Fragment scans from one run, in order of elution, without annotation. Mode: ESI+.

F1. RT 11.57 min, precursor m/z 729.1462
m/z 80.9463, Int. 4
m/z 216.9192, Int. 2
m/z 226.9501, Int. 3
m/z 514.3415, Int. 2
m/z 644.5017, Int. 2
m/z 685.4375, Int. 100
m/z 686.4414, Int. 40
m/z 687.4498, Int. 10
m/z 688.9950, Int. 2
m/z 703.4474, Int. 3
m/z 706.1461, Int. 5
m/z 706.4900, Int. 12
m/z 706.8260, Int. 6
m/z 707.1473, Int. 4
m/z 727.4076, Int. 3
m/z 727.5504, Int. 3

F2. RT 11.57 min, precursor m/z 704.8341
m/z 226.9495, Int. 100
m/z 247.8258, Int. 38
m/z 254.9744, Int. 25
m/z 381.2570, Int. 25
m/z 409.2645, Int. 38
m/z 409.7798, Int. 25
m/z 570.8577, Int. 31
m/z 663.4589, Int. 25
m/z 663.8685, Int. 28
m/z 673.3926, Int. 30
m/z 701.4448, Int. 28
m/z 703.3238, Int. 25

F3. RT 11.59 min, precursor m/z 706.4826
m/z 115.9658, Int. 1
m/z 157.1092, Int. 1
m/z 175.1306, Int. 1
m/z 197.0879, Int. 1
m/z 215.1447, Int. 2
m/z 216.9213, Int. 1
m/z 226.9486, Int. 5
m/z 227.9590, Int. 1
m/z 269.9567, Int. 1
m/z 303.0151, Int. 1
m/z 331.2241, Int. 1
m/z 338.0199, Int. 1
m/z 362.9226, Int. 1
m/z 371.2416, Int. 1
m/z 389.2545, Int. 1
m/z 432.9511, Int. 1
m/z 496.3412, Int. 1
m/z 505.3369, Int. 1
m/z 640.9944, Int. 1
m/z 663.4542, Int. 3
m/z 666.9451, Int. 1
m/z 670.9680, Int. 1
m/z 679.2065, Int. 1
m/z 687.1321, Int. 1
m/z 688.4683, Int. 1
m/z 703.3583, Int. 1
m/z 703.4674, Int. 2
m/z 703.5499, Int. 1
m/z 704.4135, Int. 1
m/z 704.4730, Int. 1
m/z 706.4852, Int. 100

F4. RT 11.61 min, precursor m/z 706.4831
m/z 101.0948, Int. 1
m/z 117.0899, Int. 1
m/z 186.1225, Int. 2
m/z 197.1236, Int. 1
m/z 200.9524, Int. 1
m/z 215.1454, Int. 1
m/z 226.9493, Int. 4
m/z 237.1109, Int. 1
m/z 244.1616, Int. 2
m/z 267.1823, Int. 1
m/z 277.9522, Int. 1
m/z 302.7065, Int. 1
m/z 409.2789, Int. 1
m/z 430.9160, Int. 2
m/z 447.2859, Int. 1
m/z 487.8268, Int. 1
m/z 496.3313, Int. 1
m/z 563.3811, Int. 2
m/z 622.3625, Int. 1
m/z 622.4155, Int. 1
m/z 662.9894, Int. 1
m/z 663.4535, Int. 1
m/z 665.4525, Int. 1
m/z 701.5227, Int. 1
m/z 703.2280, Int. 2
m/z 703.3116, Int. 1
m/z 703.4388, Int. 1
m/z 706.4839, Int. 100

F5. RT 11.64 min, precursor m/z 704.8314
m/z 117.0888, Int. 26
m/z 175.1307, Int. 26
m/z 226.9486, Int. 100
m/z 228.8238, Int. 25
m/z 233.1591, Int. 22
m/z 247.8262, Int. 44
m/z 294.9387, Int. 26
m/z 302.2079, Int. 47
m/z 362.9309, Int. 31
m/z 409.7667, Int. 24
m/z 430.9179, Int. 48
m/z 438.2840, Int. 37
m/z 447.2845, Int. 26
m/z 467.3118, Int. 32
m/z 498.8968, Int. 32
m/z 525.3519, Int. 52
m/z 525.8412, Int. 25
m/z 563.3804, Int. 35
m/z 663.4503, Int. 28
m/z 681.5753, Int. 26
m/z 702.9884, Int. 30
m/z 703.2233, Int. 34

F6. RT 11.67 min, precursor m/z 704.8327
m/z 117.0900, Int. 23
m/z 216.9343, Int. 27
m/z 226.9520, Int. 100
m/z 228.8106, Int. 20
m/z 273.1846, Int. 42
m/z 352.2284, Int. 30
m/z 362.9223, Int. 54
m/z 409.7618, Int. 23
m/z 430.9161, Int. 35
m/z 438.2884, Int. 35
m/z 438.7804, Int. 26
m/z 439.2911, Int. 23
m/z 516.8407, Int. 20
m/z 525.8559, Int. 24
m/z 558.0407, Int. 21
m/z 612.4091, Int. 22
m/z 663.4722, Int. 29
m/z 664.4480, Int. 23
m/z 701.4293, Int. 37
m/z 702.0606, Int. 23
m/z 702.3792, Int. 26
m/z 702.9748, Int. 26

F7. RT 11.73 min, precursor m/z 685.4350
m/z 90.9750, Int. 2
m/z 158.9618, Int. 2
m/z 211.0883, Int. 2
m/z 216.9240, Int. 2
m/z 219.1064, Int. 2
m/z 235.1339, Int. 2
m/z 443.2255, Int. 2
m/z 550.9985, Int. 2
m/z 683.6374, Int. 4
m/z 685.4388, Int. 100

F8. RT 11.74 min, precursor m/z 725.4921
m/z 226.9469, Int. 4
m/z 309.1357, Int. 5
m/z 357.1536, Int. 4
m/z 551.2687, Int. 4
m/z 685.4401, Int. 100
m/z 686.3273, Int. 4
m/z 686.4452, Int. 51
m/z 687.4478, Int. 12
m/z 706.1528, Int. 9
m/z 706.4829, Int. 10
m/z 706.8205, Int. 8
m/z 707.1477, Int. 5
m/z 723.4581, Int. 4

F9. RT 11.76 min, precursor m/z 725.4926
m/z 226.9492, Int. 16
m/z 237.0860, Int. 5
m/z 350.9637, Int. 5
m/z 453.2374, Int. 5
m/z 493.0180, Int. 6
m/z 670.4682, Int. 6
m/z 685.4371, Int. 100
m/z 686.4378, Int. 67
m/z 687.4398, Int. 8
m/z 706.1508, Int. 18
m/z 706.4856, Int. 32
m/z 706.8118, Int. 9
m/z 723.3990, Int. 9
m/z 725.4897, Int. 12

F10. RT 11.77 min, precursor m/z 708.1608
m/z 706.1508, Int. 72
m/z 706.4845, Int. 100

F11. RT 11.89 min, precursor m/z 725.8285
m/z 156.9873, Int. 2
m/z 197.0788, Int. 2
m/z 226.9533, Int. 6
m/z 292.9597, Int. 2
m/z 369.1898, Int. 2
m/z 410.2223, Int. 2
m/z 420.8869, Int. 3
m/z 422.8955, Int. 2
m/z 425.2168, Int. 2
m/z 467.2984, Int. 2
m/z 561.3544, Int. 2
m/z 590.5507, Int. 3
m/z 641.6172, Int. 2
m/z 655.0475, Int. 2
m/z 663.4590, Int. 3
m/z 685.4362, Int. 36
m/z 686.4377, Int. 18
m/z 687.4467, Int. 3
m/z 706.4804, Int. 2
m/z 707.4948, Int. 2
m/z 724.2403, Int. 2
m/z 725.8330, Int. 100

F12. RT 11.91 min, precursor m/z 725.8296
m/z 90.9747, Int. 1
m/z 158.9653, Int. 1
m/z 175.1311, Int. 2
m/z 186.1224, Int. 1
m/z 215.1424, Int. 2
m/z 216.9222, Int. 2
m/z 226.9499, Int. 7
m/z 257.0756, Int. 1
m/z 333.2191, Int. 1
m/z 344.9070, Int. 1
m/z 365.1919, Int. 2
m/z 398.8309, Int. 2
m/z 407.2036, Int. 1
m/z 409.2724, Int. 1
m/z 420.8867, Int. 2
m/z 425.2086, Int. 1
m/z 438.7881, Int. 2
m/z 448.2862, Int. 1
m/z 477.2588, Int. 2
m/z 496.3322, Int. 4
m/z 590.5572, Int. 3
m/z 591.5360, Int. 2
m/z 667.8041, Int. 1
m/z 681.2158, Int. 1
m/z 685.4402, Int. 33
m/z 686.4390, Int. 11
m/z 687.4560, Int. 3
m/z 708.8065, Int. 1
m/z 722.4607, Int. 1
m/z 723.3831, Int. 2
m/z 725.8311, Int. 100

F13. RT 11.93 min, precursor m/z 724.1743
m/z 158.9637, Int. 6
m/z 226.9510, Int. 10
m/z 237.1100, Int. 6
m/z 367.1701, Int. 6
m/z 380.2429, Int. 10
m/z 409.2642, Int. 11
m/z 519.2520, Int. 6
m/z 590.5490, Int. 14
m/z 593.3279, Int. 6
m/z 639.8234, Int. 5
m/z 677.0579, Int. 8
m/z 685.4338, Int. 100
m/z 686.4380, Int. 33
m/z 721.5644, Int. 6
m/z 722.4675, Int. 6

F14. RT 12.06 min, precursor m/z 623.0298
m/z 80.9453, Int. 9
m/z 90.9769, Int. 10
m/z 132.9856, Int. 10
m/z 158.9646, Int. 9
m/z 177.0849, Int. 10
m/z 200.9490, Int. 8
m/z 208.9018, Int. 8
m/z 216.9216, Int. 33
m/z 218.9145, Int. 15
m/z 226.9519, Int. 37
m/z 252.9679, Int. 9
m/z 284.9606, Int. 9
m/z 287.9462, Int. 8
m/z 290.0054, Int. 11
m/z 291.0458, Int. 10
m/z 292.9586, Int. 10
m/z 372.9418, Int. 8
m/z 393.9737, Int. 22
m/z 455.9814, Int. 10
m/z 475.9966, Int. 17
m/z 477.9824, Int. 24
m/z 540.0063, Int. 100
m/z 541.0039, Int. 8
m/z 558.0346, Int. 13
m/z 559.1503, Int. 8
m/z 621.2855, Int. 8
m/z 621.4189, Int. 12
m/z 623.0330, Int. 72

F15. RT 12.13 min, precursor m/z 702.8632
m/z 90.9745, Int. 6
m/z 158.9629, Int. 17
m/z 226.9506, Int. 100
m/z 227.9521, Int. 5
m/z 294.9382, Int. 8
m/z 362.9263, Int. 25
m/z 363.9310, Int. 3
m/z 430.9109, Int. 8

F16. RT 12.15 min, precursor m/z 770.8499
m/z 90.9782, Int. 6
m/z 158.9630, Int. 13
m/z 200.9496, Int. 5
m/z 226.9510, Int. 100
m/z 227.9535, Int. 5
m/z 280.8952, Int. 3
m/z 291.9080, Int. 4
m/z 294.9370, Int. 13
m/z 336.9443, Int. 3
m/z 362.9270, Int. 47
m/z 363.9246, Int. 2
m/z 416.8681, Int. 4
m/z 427.8758, Int. 2
m/z 430.9130, Int. 30
m/z 432.9171, Int. 3
m/z 472.9802, Int. 2
m/z 498.8987, Int. 2
m/z 566.8869, Int. 3
m/z 635.8991, Int. 3
m/z 643.6076, Int. 2
m/z 723.2385, Int. 2

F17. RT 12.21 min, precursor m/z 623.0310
m/z 329.9541, Int. 6
m/z 331.9511, Int. 9
m/z 333.9475, Int. 6
m/z 351.9600, Int. 5
m/z 393.9729, Int. 16
m/z 413.9764, Int. 12
m/z 415.9731, Int. 14
m/z 455.9898, Int. 13
m/z 457.9829, Int. 6
m/z 475.9917, Int. 17
m/z 477.9897, Int. 37
m/z 540.0054, Int. 85
m/z 541.0051, Int. 8
m/z 558.0167, Int. 34
m/z 623.0323, Int. 100

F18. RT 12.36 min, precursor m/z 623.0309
m/z 331.9507, Int. 4
m/z 393.9709, Int. 11
m/z 413.9728, Int. 6
m/z 415.9717, Int. 9
m/z 455.9865, Int. 13
m/z 475.9926, Int. 14
m/z 477.9909, Int. 22
m/z 478.9854, Int. 4
m/z 540.0048, Int. 76
m/z 541.0096, Int. 6
m/z 558.0148, Int. 18
m/z 623.0306, Int. 100

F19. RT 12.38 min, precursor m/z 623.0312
m/z 289.9415, Int. 4
m/z 331.9516, Int. 8
m/z 351.9599, Int. 4
m/z 393.9689, Int. 12
m/z 413.9728, Int. 9
m/z 415.9709, Int. 10
m/z 455.9862, Int. 16
m/z 475.9929, Int. 15
m/z 477.9900, Int. 32
m/z 540.0056, Int. 80
m/z 541.0082, Int. 7
m/z 558.0151, Int. 24
m/z 623.0322, Int. 100

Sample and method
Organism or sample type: Homo sapiens
Instrument: maXis
Preparation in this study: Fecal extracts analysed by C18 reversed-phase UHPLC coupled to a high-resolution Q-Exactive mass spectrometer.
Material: feces
Clinical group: Crohn's disease
Data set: IBD Severity Part 2 Human Samples
